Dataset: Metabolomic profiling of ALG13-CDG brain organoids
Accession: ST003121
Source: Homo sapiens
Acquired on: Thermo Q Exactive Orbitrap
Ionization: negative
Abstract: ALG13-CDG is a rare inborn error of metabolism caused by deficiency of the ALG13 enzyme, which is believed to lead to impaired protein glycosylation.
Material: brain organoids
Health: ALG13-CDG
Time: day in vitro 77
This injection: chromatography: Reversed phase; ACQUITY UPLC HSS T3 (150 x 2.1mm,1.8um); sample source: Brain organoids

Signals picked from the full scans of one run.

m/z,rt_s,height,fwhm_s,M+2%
311.109,89,2.1e6,5,-
266.088,89,1.0e6,5,-
334.125,89,1.0e6,5,-
243.039,89,8.3e5,6,-
325.113,89,7.7e5,5,-
453.091,89,6.4e5,4,-
291.131,90,6.2e6,3,-
286.114,90,2.6e6,5,-
329.086,90,2.3e6,5,-
71.014,90,1.9e6,3,-
471.152,90,1.3e6,3,-
345.142,90,1.1e6,4,-
382.099,90,1.1e6,5,-
101.072,90,8.9e5,5,-
291.142,90,8.8e5,3,-
109.041,90,6.8e5,5,-
360.117,90,6.1e5,3,-
570.217,90,5.6e5,4,-
313.112,91,1.2e7,5,-
394.112,91,5.9e6,5,3
143.035,91,4.1e6,2,-
125.036,91,1.0e6,5,-
582.229,91,1.0e6,3,-
415.157,91,6.5e5,3,-
495.115,91,5.7e5,3,-
145.079,91,5.1e5,4,-
128.035,91,1.2e7,5,-
332.168,91,3.9e6,3,-
494.118,91,3.5e6,4,8
146.059,91,3.2e6,5,-
147.066,91,2.6e6,5,-
493.120,91,2.0e6,4,-
193.065,91,1.5e6,3,-
326.122,91,1.5e6,3,-
216.099,91,1.2e6,4,-
365.115,91,1.1e6,3,-
496.180,91,9.8e5,6,-
373.128,91,8.2e5,2,-
72.009,91,7.9e5,9,-
278.981,91,7.1e5,6,-
269.087,91,5.9e5,5,-
145.080,91,5.2e5,5,-
491.120,91,5.0e5,4,-
89.025,92,1.7e7,5,-
124.007,92,1.6e7,3,4
327.140,92,9.5e6,4,-
108.013,92,6.5e6,3,-
304.070,92,2.3e6,3,-
276.063,92,1.7e6,3,-
375.153,92,1.5e6,5,-
385.146,92,1.4e6,4,-
275.148,92,8.3e5,3,-
466.109,92,7.2e5,3,-
114.934,92,6.6e5,19,-
419.140,92,6.5e5,3,-
145.067,92,6.4e5,4,-
355.135,92,5.7e5,4,-
145.055,92,5.2e5,3,-
113.025,92,1.5e7,4,-
119.035,92,1.4e7,5,-
300.129,92,1.1e7,3,-
101.024,92,7.0e6,4,-
215.033,92,5.4e6,6,29
71.014,92,4.6e6,3,-
225.062,92,3.6e6,3,-
286.102,92,2.6e6,4,-
305.158,92,2.2e6,3,-
87.009,92,1.9e6,5,-
277.033,92,1.7e6,4,-
487.178,92,1.6e6,4,-
270.119,92,1.5e6,4,-
145.065,92,1.5e6,5,-
186.100,92,1.4e6,5,-
241.093,92,1.3e6,4,-
290.091,92,1.3e6,3,-
246.121,92,1.1e6,4,-
467.107,92,1.0e6,3,-
200.054,92,9.1e5,3,-
259.091,92,6.8e5,2,-
145.066,92,6.5e5,3,-
256.104,92,6.5e5,5,-
358.134,92,6.3e5,4,-
307.114,92,5.8e5,4,-
229.081,92,5.3e5,3,-
299.110,92,5.3e5,3,-
460.167,92,5.3e5,4,-
226.057,92,5.0e5,4,-
359.119,93,1.5e7,3,2
116.929,93,1.2e7,9,-
161.046,93,1.1e7,4,-
143.035,93,6.4e6,3,5
131.035,93,2.9e6,4,-
149.046,93,2.1e6,4,-
85.030,93,1.5e6,4,-
296.109,93,1.2e6,2,-
282.119,93,8.8e5,4,-
95.014,93,7.6e5,5,-
125.025,93,5.8e5,5,-
344.101,93,5.8e5,2,-
217.048,93,5.3e5,5,-
